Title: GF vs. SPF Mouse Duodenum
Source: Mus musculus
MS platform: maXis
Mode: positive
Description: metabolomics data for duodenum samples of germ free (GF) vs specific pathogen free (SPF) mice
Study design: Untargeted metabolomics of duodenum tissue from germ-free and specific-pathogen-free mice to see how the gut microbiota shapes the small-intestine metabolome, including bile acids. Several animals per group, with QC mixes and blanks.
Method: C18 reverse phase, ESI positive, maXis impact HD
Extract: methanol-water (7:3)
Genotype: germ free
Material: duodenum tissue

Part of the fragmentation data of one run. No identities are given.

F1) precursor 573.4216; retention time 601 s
m/z | intensidade
89.0095 | 0.09
141.0614 | 0.09
149.0696 | 0.09
177.0918 | 0.16
193.0872 | 0.09
193.1217 | 0.11
213.0744 | 0.08
219.1056 | 0.09
219.1288 | 0.10
227.2104 | 0.09
235.1724 | 0.08
247.1025 | 0.12
248.0965 | 0.09
248.1259 | 0.09
266.1376 | 0.13
273.2277 | 0.08
295.1227 | 0.08
331.2394 | 0.10
349.1711 | 0.09
351.1672 | 0.12
360.2531 | 0.10
388.0186 | 0.09
400.2506 | 0.09
461.2968 | 0.24
462.2982 | 0.10
465.2531 | 0.08
571.4133 | 0.16
573.4221 | 1.00

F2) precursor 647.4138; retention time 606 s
m/z | intensidade
98.9962 | 0.11
99.0852 | 0.14
101.0656 | 0.12
157.1330 | 0.14
189.1277 | 0.15
209.1208 | 0.11
211.0945 | 0.12
217.1284 | 0.22
242.8490 | 0.11
247.0489 | 0.13
263.1245 | 0.15
284.8156 | 0.13
311.1159 | 0.13
329.1512 | 0.12
357.2169 | 0.11
421.3547 | 0.11
429.2832 | 0.20
481.2680 | 0.28
549.6344 | 0.12
563.3741 | 0.12
565.2913 | 0.11
573.2546 | 0.11
587.4030 | 0.16
588.3954 | 0.16
589.4014 | 0.11
644.1873 | 0.12
645.4896 | 1.00
647.4132 | 0.63

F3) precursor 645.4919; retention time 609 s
m/z | intensidade
88.0409 | 0.11
121.0690 | 0.12
123.0432 | 0.11
142.1282 | 0.16
157.1304 | 0.11
180.8498 | 0.15
203.0315 | 0.12
237.1458 | 0.14
249.2062 | 0.12
257.1161 | 0.13
267.0888 | 0.15
287.1552 | 0.12
321.2540 | 0.11
326.0352 | 0.11
337.2059 | 0.11
342.7661 | 0.14
352.7860 | 0.12
371.1713 | 0.14
385.2670 | 0.11
434.2271 | 0.11
465.0136 | 0.13
503.4384 | 0.12
506.3686 | 0.14
588.4121 | 0.12
621.9260 | 0.12
642.4798 | 0.12
643.2842 | 0.13
645.4872 | 1.00

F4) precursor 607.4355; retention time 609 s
m/z | intensidade
133.8380 | 0.30
179.1111 | 0.29
189.1361 | 0.31
196.0708 | 0.30
202.1318 | 0.29
208.7989 | 0.27
217.1175 | 0.27
239.8904 | 0.29
250.1799 | 0.26
276.9071 | 0.33
277.0824 | 0.31
281.1339 | 0.35
322.1596 | 0.70
324.1822 | 0.27
336.1855 | 0.30
343.2226 | 0.29
354.3372 | 0.27
392.2946 | 0.32
393.2204 | 0.27
403.3044 | 0.28
422.2608 | 0.29
434.2906 | 0.38
434.3417 | 0.29
494.3120 | 0.42
494.3940 | 0.28
546.3721 | 0.27
605.4000 | 0.39
607.4393 | 1.00

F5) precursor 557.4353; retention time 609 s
m/z | intensidade
80.9607 | 0.04
87.0552 | 0.08
99.0060 | 0.03
149.1369 | 0.03
169.0491 | 0.05
177.1082 | 0.04
209.0173 | 0.04
221.0951 | 0.03
240.1244 | 0.04
249.8499 | 0.04
255.2199 | 0.03
277.1420 | 0.03
298.3375 | 0.03
319.3045 | 0.04
416.6548 | 0.04
419.3493 | 0.03
444.3218 | 0.03
471.2845 | 0.04
475.8483 | 0.04
501.3221 | 0.05
501.3844 | 0.04
510.9190 | 0.03
511.2291 | 0.04
512.5019 | 0.03
513.4518 | 0.03
515.3270 | 0.03
539.1845 | 0.04
557.4373 | 1.00

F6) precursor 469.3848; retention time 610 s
m/z | intensidade
112.9199 | 0.06
113.1439 | 0.06
133.0894 | 0.06
140.1165 | 0.06
146.9120 | 0.06
155.0197 | 0.05
163.1547 | 0.06
181.1307 | 0.06
223.8921 | 0.05
234.2894 | 0.05
240.0660 | 0.08
243.7482 | 0.07
295.3171 | 0.04
298.2587 | 0.05
315.1517 | 0.05
327.1850 | 0.05
341.3068 | 0.05
354.1877 | 0.04
371.1705 | 0.04
393.1852 | 0.05
407.3828 | 0.05
414.2118 | 0.06
425.1785 | 0.04
425.3384 | 0.05
429.2090 | 0.04
459.8927 | 0.05
467.4003 | 0.05
469.3833 | 1.00

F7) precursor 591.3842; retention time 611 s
m/z | intensidade
137.0742 | 0.12
149.0618 | 0.12
165.0586 | 0.35
167.0776 | 0.13
169.0860 | 0.12
175.0349 | 0.18
193.0501 | 0.29
193.0735 | 0.21
211.0595 | 0.58
211.0933 | 0.13
212.0694 | 0.13
222.1582 | 0.12
229.0741 | 0.20
269.1880 | 0.13
285.1351 | 0.26
310.3094 | 0.45
311.3089 | 0.17
327.3331 | 0.21
367.1327 | 0.13
397.2572 | 0.12
419.2404 | 0.23
479.2599 | 0.36
531.3827 | 0.18
532.3698 | 0.38
533.3937 | 0.19
535.3091 | 0.14
589.4922 | 0.14
591.3832 | 1.00

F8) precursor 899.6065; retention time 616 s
m/z | intensidade
68.9049 | 0.13
175.1249 | 0.11
219.1753 | 0.20
220.1760 | 0.17
220.1989 | 0.13
229.1489 | 0.16
241.1086 | 0.11
315.9255 | 0.14
329.1625 | 0.14
331.1346 | 0.14
383.1249 | 0.11
403.2335 | 0.19
415.2529 | 0.12
425.3555 | 0.16
448.8134 | 0.18
453.1150 | 0.41
457.1947 | 0.14
470.2030 | 0.13
503.3414 | 0.11
504.6892 | 0.14
527.3015 | 0.12
639.3792 | 0.20
680.4514 | 0.11
728.9664 | 0.15
812.4885 | 0.12
831.5869 | 0.11
896.4341 | 0.12
899.6034 | 1.00

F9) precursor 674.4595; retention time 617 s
m/z | intensidade
87.0535 | 0.11
117.0978 | 0.11
138.0678 | 0.17
147.0544 | 0.12
179.1034 | 0.10
238.0716 | 0.12
239.0924 | 0.16
248.1252 | 0.13
250.1364 | 0.09
293.1745 | 0.20
294.1339 | 0.25
321.3187 | 0.11
333.0979 | 0.09
335.2190 | 0.30
336.2271 | 0.09
342.7645 | 0.15
366.0477 | 0.11
371.6751 | 0.09
384.1215 | 0.09
391.1819 | 0.11
391.2825 | 0.19
403.1974 | 0.12
477.3148 | 0.12
505.1401 | 0.14
593.4056 | 0.09
631.4018 | 0.14
671.4841 | 0.09
674.4597 | 1.00

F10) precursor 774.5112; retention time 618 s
m/z | intensidade
229.1365 | 0.05
254.1447 | 0.04
273.2017 | 0.04
295.1192 | 0.05
334.1701 | 0.05
335.1680 | 0.05
381.3308 | 0.05
385.2321 | 0.04
425.0679 | 0.05
450.8870 | 0.05
475.3630 | 0.04
489.5223 | 0.05
586.3024 | 0.04
602.3738 | 0.05
603.3759 | 0.06
603.4116 | 0.04
622.3130 | 0.04
658.8305 | 0.05
663.4387 | 0.04
712.4774 | 0.08
714.4910 | 0.15
715.5004 | 0.06
716.4881 | 0.05
719.7418 | 0.05
771.0209 | 0.06
771.4893 | 0.05
772.4965 | 0.13
774.5112 | 1.00

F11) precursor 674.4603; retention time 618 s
m/z | intensidade
117.0998 | 0.11
153.0584 | 0.12
166.1107 | 0.11
188.0712 | 0.14
209.1324 | 0.10
227.1339 | 0.11
243.2953 | 0.15
250.1864 | 0.11
263.2048 | 0.12
274.2739 | 0.10
294.1339 | 0.47
295.1364 | 0.28
333.2027 | 0.13
335.2197 | 0.14
339.1984 | 0.12
371.1613 | 0.13
391.2797 | 0.33
392.2892 | 0.28
421.2568 | 0.28
423.2461 | 0.12
443.1664 | 0.12
443.4091 | 0.12
502.3400 | 0.12
505.4523 | 0.15
562.3524 | 0.18
610.4538 | 0.11
672.4535 | 0.17
674.4560 | 1.00

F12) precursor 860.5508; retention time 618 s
m/z | intensidade
68.0380 | 0.15
77.0462 | 0.13
87.0497 | 0.15
175.1404 | 0.12
287.1284 | 0.13
296.2000 | 0.13
321.1331 | 0.16
415.1759 | 0.15
415.2280 | 0.12
416.1601 | 0.11
435.2635 | 0.14
439.2332 | 0.13
448.2906 | 0.12
452.8181 | 0.11
461.3347 | 0.12
473.2287 | 0.11
492.2661 | 0.12
581.2206 | 0.16
675.3556 | 0.16
677.3604 | 0.12
692.4725 | 0.14
760.4814 | 0.12
793.9411 | 0.11
801.5247 | 0.16
856.5714 | 0.20
857.5831 | 0.14
858.5391 | 0.30
860.5520 | 1.00
